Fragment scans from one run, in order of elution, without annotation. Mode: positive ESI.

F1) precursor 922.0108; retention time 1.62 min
mz_values = [185.046, 197.078, 278.091, 285.928, 286.974, 301.129, 303.238, 458.778, 591.986, 922.013];
intensity_values = [3, 2, 2, 4, 2, 4, 3, 2, 2, 100];

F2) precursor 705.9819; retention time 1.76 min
mz_values = [370.955, 500.015, 542.001, 573.957, 582.002, 602.018, 622.029, 644.011, 645.013, 705.981];
intensity_values = [6, 7, 6, 9, 6, 34, 16, 100, 11, 53];

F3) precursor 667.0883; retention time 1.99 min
mz_values = [478.005, 478.978, 479.986, 540.006, 562.025, 602.030, 603.025, 621.935, 622.031, 623.024];
intensity_values = [4, 4, 3, 11, 3, 4, 4, 3, 100, 11];

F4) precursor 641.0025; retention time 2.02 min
mz_values = [310.979, 455.993, 518.012, 540.003, 582.019, 602.024, 603.036, 604.035, 637.980, 640.997];
intensity_values = [5, 7, 6, 11, 13, 100, 13, 7, 5, 21];

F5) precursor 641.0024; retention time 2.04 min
mz_values = [123.082, 457.976, 518.009, 541.020, 582.013, 601.959, 602.027, 603.030, 604.033, 630.963];
intensity_values = [5, 8, 8, 6, 17, 15, 100, 23, 8, 6];

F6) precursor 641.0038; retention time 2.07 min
mz_values = [456.010, 477.991, 517.981, 521.999, 538.979, 540.001, 542.015, 582.024, 602.023, 603.032];
intensity_values = [6, 5, 5, 7, 4, 9, 4, 12, 100, 20];

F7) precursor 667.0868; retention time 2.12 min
mz_values = [332.222, 455.990, 477.989, 540.018, 558.011, 602.025, 621.928, 622.031, 623.018, 623.061];
intensity_values = [4, 7, 10, 7, 7, 5, 7, 100, 12, 7];

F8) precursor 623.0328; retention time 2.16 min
mz_values = [331.953, 393.970, 413.976, 415.971, 455.987, 475.993, 477.989, 540.006, 558.018, 623.033];
intensity_values = [13, 21, 14, 15, 18, 20, 37, 100, 34, 99];

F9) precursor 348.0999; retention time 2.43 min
mz_values = [106.066, 114.000, 118.066, 140.020, 146.061, 158.028, 164.052, 174.056, 175.059, 192.048];
intensity_values = [69, 21, 27, 6, 7, 100, 8, 45, 8, 8];

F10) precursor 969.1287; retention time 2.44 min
mz_values = [106.065, 158.027, 174.055, 192.042, 348.094, 540.014, 621.899, 621.957, 622.030, 623.039];
intensity_values = [4, 23, 36, 4, 9, 5, 4, 8, 100, 16];

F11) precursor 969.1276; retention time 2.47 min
mz_values = [106.065, 158.029, 174.053, 175.056, 191.081, 192.044, 621.973, 622.031, 623.036];
intensity_values = [7, 24, 51, 6, 11, 12, 8, 100, 13];

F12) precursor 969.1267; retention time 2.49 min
mz_values = [106.066, 158.027, 174.053, 348.099, 622.027, 623.030];
intensity_values = [6, 40, 18, 4, 100, 17];

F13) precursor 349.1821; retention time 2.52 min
mz_values = [106.061, 107.060, 114.001, 123.023, 136.077, 158.026, 174.057, 192.051, 193.046, 349.183];
intensity_values = [11, 5, 18, 7, 5, 30, 9, 14, 5, 100];

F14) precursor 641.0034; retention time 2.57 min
mz_values = [245.929, 315.108, 476.950, 518.008, 582.017, 602.026, 603.019, 623.498, 637.981, 641.002];
intensity_values = [6, 6, 6, 15, 16, 100, 8, 5, 6, 11];

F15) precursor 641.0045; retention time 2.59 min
mz_values = [260.083, 295.182, 435.981, 438.268, 538.013, 539.994, 562.015, 602.021, 603.034, 604.026];
intensity_values = [5, 5, 7, 4, 7, 7, 5, 100, 8, 5];

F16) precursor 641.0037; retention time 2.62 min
mz_values = [354.020, 518.005, 540.018, 582.015, 601.814, 602.026, 603.025, 625.011, 637.956, 640.996];
intensity_values = [5, 8, 8, 14, 5, 100, 8, 5, 6, 6];

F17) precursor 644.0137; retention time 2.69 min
mz_values = [518.008, 540.010, 562.013, 582.014, 602.025, 603.025, 622.000, 638.007, 639.997, 644.011];
intensity_values = [11, 9, 17, 8, 100, 10, 12, 8, 9, 52];

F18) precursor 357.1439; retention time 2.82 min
mz_values = [120.081, 150.087, 210.062, 223.071, 237.087, 238.090, 266.130, 293.145, 294.153, 357.148];
intensity_values = [7, 34, 34, 16, 22, 14, 7, 100, 20, 15];

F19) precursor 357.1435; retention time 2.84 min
mz_values = [150.089, 167.043, 210.060, 211.062, 223.069, 224.069, 251.096, 293.147, 294.148, 357.142];
intensity_values = [11, 17, 72, 8, 48, 6, 5, 100, 16, 18];

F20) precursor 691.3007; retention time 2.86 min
mz_values = [210.060, 223.066, 242.050, 266.124, 293.146, 294.155, 357.145, 540.001, 602.032, 622.035];
intensity_values = [9, 5, 4, 10, 100, 9, 57, 11, 12, 7];

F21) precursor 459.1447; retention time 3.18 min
mz_values = [159.064, 171.051, 177.008, 181.046, 239.093, 241.070, 242.071, 368.881, 371.969, 419.294];
intensity_values = [16, 6, 6, 29, 9, 100, 10, 6, 9, 7];

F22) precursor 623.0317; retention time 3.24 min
mz_values = [331.952, 393.968, 413.977, 415.971, 455.987, 475.992, 477.988, 540.006, 558.016, 623.032];
intensity_values = [11, 24, 15, 14, 20, 25, 39, 100, 33, 86];

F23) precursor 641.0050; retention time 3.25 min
mz_values = [156.101, 195.110, 196.143, 261.156, 365.240, 393.973, 436.862, 582.018, 602.019, 603.018];
intensity_values = [18, 7, 6, 7, 6, 9, 6, 12, 100, 17];

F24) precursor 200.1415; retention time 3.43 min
mz_values = [115.961, 143.070, 152.998, 157.085, 168.082, 170.096, 171.103, 175.066, 176.066, 200.143];
intensity_values = [6, 7, 6, 22, 7, 75, 45, 14, 7, 100];

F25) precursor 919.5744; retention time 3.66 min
mz_values = [146.111, 156.104, 458.064, 502.309, 622.026, 688.417, 706.493, 719.835, 776.064, 803.681];
intensity_values = [79, 100, 76, 70, 96, 70, 89, 87, 92, 84];

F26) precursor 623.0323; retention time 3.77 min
mz_values = [393.971, 413.977, 415.971, 455.987, 475.994, 477.989, 540.005, 541.007, 558.017, 623.032];
intensity_values = [25, 16, 16, 20, 23, 38, 100, 12, 30, 82];

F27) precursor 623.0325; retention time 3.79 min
mz_values = [331.952, 393.970, 413.976, 415.971, 455.987, 475.994, 477.988, 540.007, 558.017, 623.034];
intensity_values = [14, 27, 16, 17, 22, 25, 40, 100, 38, 90];

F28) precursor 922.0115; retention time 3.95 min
mz_values = [124.078, 128.069, 138.093, 164.105, 195.116, 229.157, 323.704, 893.933, 917.227, 922.013];
intensity_values = [5, 4, 4, 4, 11, 3, 3, 4, 4, 100];

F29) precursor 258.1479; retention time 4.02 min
mz_values = [171.100, 174.079, 184.073, 197.991, 215.062, 215.095, 216.100, 231.126, 256.263, 258.146];
intensity_values = [5, 6, 9, 4, 7, 100, 30, 6, 8, 83];

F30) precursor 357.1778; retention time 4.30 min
mz_values = [113.025, 135.036, 135.985, 149.055, 158.988, 184.075, 210.916, 277.068, 332.232, 357.176];
intensity_values = [6, 6, 7, 6, 6, 6, 6, 5, 7, 100];

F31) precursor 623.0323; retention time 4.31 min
mz_values = [393.970, 413.976, 415.973, 455.987, 475.992, 477.988, 540.005, 541.009, 558.016, 623.032];
intensity_values = [24, 16, 13, 21, 25, 35, 100, 13, 29, 83];

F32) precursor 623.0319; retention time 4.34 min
mz_values = [331.952, 393.970, 413.975, 415.971, 455.987, 475.993, 477.989, 540.006, 558.017, 623.033];
intensity_values = [14, 27, 17, 16, 22, 30, 42, 100, 38, 90];

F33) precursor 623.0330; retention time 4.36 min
mz_values = [331.954, 393.970, 413.976, 455.988, 475.993, 477.989, 540.006, 541.011, 558.017, 623.034];
intensity_values = [14, 25, 16, 20, 25, 45, 100, 14, 37, 88];

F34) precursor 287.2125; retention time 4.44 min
mz_values = [203.140, 204.142, 219.173, 220.177];
intensity_values = [20, 4, 100, 12];

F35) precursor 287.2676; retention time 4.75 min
mz_values = [107.952, 167.034, 185.135, 226.216, 227.033, 227.218, 228.119, 270.242, 271.231];
intensity_values = [3, 4, 3, 100, 3, 14, 4, 15, 3];

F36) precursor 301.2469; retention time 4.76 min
mz_values = [175.080, 226.219, 227.223, 284.224];
intensity_values = [4, 100, 12, 11];

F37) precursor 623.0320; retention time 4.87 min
mz_values = [393.970, 413.975, 415.971, 455.985, 475.992, 477.989, 540.006, 541.007, 558.016, 623.033];
intensity_values = [24, 15, 15, 22, 25, 41, 100, 14, 34, 91];

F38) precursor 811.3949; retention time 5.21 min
mz_values = [163.061, 237.216, 286.243, 321.051, 414.169, 487.293, 581.994, 622.057, 695.332, 811.399];
intensity_values = [3, 4, 3, 3, 3, 3, 3, 3, 3, 100];

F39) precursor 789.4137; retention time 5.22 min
mz_values = [163.059, 164.063, 193.196, 211.204, 212.208, 229.216, 285.183, 285.243, 286.257, 303.255];
intensity_values = [11, 7, 10, 89, 24, 19, 7, 100, 14, 26];

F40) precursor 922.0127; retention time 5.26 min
mz_values = [190.954, 305.109, 311.122, 341.129, 342.136, 359.140, 491.307, 509.307, 697.338, 922.014];
intensity_values = [8, 2, 5, 13, 4, 5, 3, 3, 3, 100];

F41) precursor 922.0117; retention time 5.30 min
mz_values = [190.952, 213.964, 311.122, 323.112, 341.129, 342.124, 359.142, 509.319, 789.995, 922.012];
intensity_values = [11, 4, 3, 4, 16, 4, 8, 4, 6, 100];

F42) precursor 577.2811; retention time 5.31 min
mz_values = [104.106, 132.103, 142.921, 142.938, 144.934, 191.139, 311.128, 312.128, 313.121, 329.147];
intensity_values = [6, 8, 5, 24, 7, 4, 100, 14, 8, 5];

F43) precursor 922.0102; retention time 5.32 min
mz_values = [190.951, 195.955, 213.970, 305.107, 311.123, 323.113, 341.131, 359.137, 790.000, 922.012];
intensity_values = [7, 3, 3, 3, 3, 3, 11, 6, 3, 100];

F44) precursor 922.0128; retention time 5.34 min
mz_values = [190.952, 208.961, 213.968, 311.121, 311.255, 341.128, 359.136, 509.333, 789.996, 922.015];
intensity_values = [7, 4, 5, 4, 3, 21, 6, 3, 3, 100];

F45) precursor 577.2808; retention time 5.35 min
mz_values = [104.106, 132.088, 132.101, 142.939, 271.160, 311.126, 312.126, 313.123, 329.134, 410.227];
intensity_values = [12, 3, 4, 39, 4, 100, 16, 6, 4, 3];

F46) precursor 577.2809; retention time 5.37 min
mz_values = [104.107, 142.939, 144.942, 155.015, 160.946, 311.130, 312.099, 312.136, 313.121, 329.129];
intensity_values = [10, 41, 7, 4, 5, 100, 6, 9, 4, 5];

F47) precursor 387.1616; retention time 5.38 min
mz_values = [136.918, 154.928, 172.942, 190.950, 208.954, 264.923, 323.119, 341.129, 342.132, 359.137];
intensity_values = [29, 17, 19, 100, 20, 8, 5, 40, 5, 7];

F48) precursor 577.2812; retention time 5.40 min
mz_values = [104.104, 126.052, 142.937, 162.949, 198.046, 311.125, 312.128, 313.122, 353.151, 560.368];
intensity_values = [4, 5, 21, 4, 4, 100, 17, 5, 4, 4];

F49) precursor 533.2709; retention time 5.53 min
mz_values = [95.052, 149.014, 185.040, 191.018, 219.017, 275.118, 313.145, 341.124, 371.230, 533.271];
intensity_values = [1, 1, 2, 1, 1, 1, 1, 1, 1, 100];

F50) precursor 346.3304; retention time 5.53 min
mz_values = [102.092, 119.085, 145.100, 171.116, 173.131, 215.178, 284.293, 285.296, 328.320, 346.330];
intensity_values = [7, 4, 4, 3, 4, 6, 100, 22, 9, 66];

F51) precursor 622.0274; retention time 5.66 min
mz_values = [331.953, 393.970, 413.977, 415.973, 455.989, 475.993, 477.988, 540.007, 558.019, 622.030];
intensity_values = [2, 5, 3, 3, 4, 5, 7, 18, 5, 100];

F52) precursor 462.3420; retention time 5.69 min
mz_values = [104.107, 105.109, 132.101, 133.106, 172.093, 178.109, 229.224, 242.969, 299.265, 462.343];
intensity_values = [100, 11, 25, 5, 4, 4, 4, 4, 7, 50];

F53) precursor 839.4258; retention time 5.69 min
mz_values = [240.230, 258.943, 294.098, 307.114, 349.208, 371.171, 384.876, 511.293, 512.284, 839.418];
intensity_values = [4, 4, 4, 5, 4, 4, 4, 11, 4, 100];

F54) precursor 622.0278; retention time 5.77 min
mz_values = [393.969, 413.977, 415.970, 455.987, 475.992, 477.986, 540.003, 541.006, 558.012, 622.023];
intensity_values = [4, 3, 2, 3, 4, 7, 16, 2, 6, 100];

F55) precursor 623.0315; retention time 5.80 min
mz_values = [331.954, 393.970, 413.976, 415.972, 455.987, 475.991, 477.987, 540.005, 558.017, 623.032];
intensity_values = [14, 24, 15, 16, 19, 23, 41, 100, 34, 88];

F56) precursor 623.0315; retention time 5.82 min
mz_values = [393.970, 413.974, 415.972, 455.986, 475.994, 477.990, 540.005, 541.005, 558.016, 623.032];
intensity_values = [21, 15, 12, 20, 17, 39, 100, 11, 34, 89];

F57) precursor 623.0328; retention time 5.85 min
mz_values = [331.952, 393.970, 413.978, 415.971, 455.985, 475.993, 477.990, 540.006, 558.016, 623.032];
intensity_values = [14, 28, 15, 15, 19, 27, 40, 100, 34, 98];

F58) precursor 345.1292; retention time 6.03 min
mz_values = [121.019, 149.023, 150.028, 245.063, 245.083, 261.067, 282.268, 303.082, 304.086, 345.128];
intensity_values = [5, 77, 5, 5, 8, 4, 5, 100, 18, 31];

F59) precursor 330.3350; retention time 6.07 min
mz_values = [102.093, 106.087, 268.297, 286.310, 287.310, 312.324, 313.328, 314.334, 330.335];
intensity_values = [2, 8, 1, 2, 1, 14, 4, 1, 100];

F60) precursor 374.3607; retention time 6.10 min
mz_values = [102.091, 136.922, 190.951, 312.325, 313.328, 356.352, 374.362];
intensity_values = [8, 4, 9, 100, 24, 8, 98];

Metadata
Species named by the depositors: Coral
Acquired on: Q Exactive
Data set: Coral Organelles
MassIVE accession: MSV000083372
